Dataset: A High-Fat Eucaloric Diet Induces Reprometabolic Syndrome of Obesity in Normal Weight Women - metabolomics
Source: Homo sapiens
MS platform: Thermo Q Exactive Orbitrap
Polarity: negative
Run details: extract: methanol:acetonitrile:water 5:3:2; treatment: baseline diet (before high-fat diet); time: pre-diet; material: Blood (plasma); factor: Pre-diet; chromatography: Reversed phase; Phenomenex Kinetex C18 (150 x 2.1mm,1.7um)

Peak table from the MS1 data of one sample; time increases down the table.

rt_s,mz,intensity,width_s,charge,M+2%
131,264.101,6.8e4,3,-,-
131,147.055,6.7e4,4,-,-
131,190.062,6.7e4,4,-,-
131,195.067,6.5e4,3,-,-
131,94.003,5.7e4,3,-,-
131,94.028,5.2e4,2,-,-
131,434.154,5.1e4,6,-,-
132,315.075,4.2e5,2,-,-
132,200.094,3.9e5,3,-,-
132,91.021,3.7e5,1,-,-
132,174.078,2.9e5,3,-,-
132,135.066,2.8e5,2,-,-
132,210.078,2.7e5,3,-,-
132,160.051,2.3e5,2,-,-
132,239.105,2.0e5,4,-,-
132,359.084,1.2e5,2,-,-
132,187.073,8.8e4,5,-,-
132,148.070,6.4e4,5,-,-
132,124.058,4.7e4,3,-,-
132,297.047,1.7e5,2,-,-
132,253.181,1.2e5,3,-,-
132,257.212,9.0e4,4,-,-
133,653.359,7.8e4,7,-,-
133,323.223,5.9e4,4,-,-
133,269.249,4.2e4,3,-,-
133,257.176,3.7e5,2,-,-
133,307.194,2.4e5,14,-,-
133,413.166,2.0e5,15,-,-
133,451.307,1.9e5,2,-,-
133,255.197,1.5e5,10,-,-
133,315.254,1.4e5,4,-,-
133,354.203,1.1e5,12,-,-
133,406.308,8.3e4,13,-,-
133,531.249,8.1e4,24,-,-
133,437.292,7.3e4,3,-,-
134,223.028,5.4e4,4,-,-
134,116.924,5.3e4,2,-,-
134,816.577,1.0e5,18,-,-
134,467.252,9.7e4,30,-,-
134,299.223,9.3e4,3,-,-
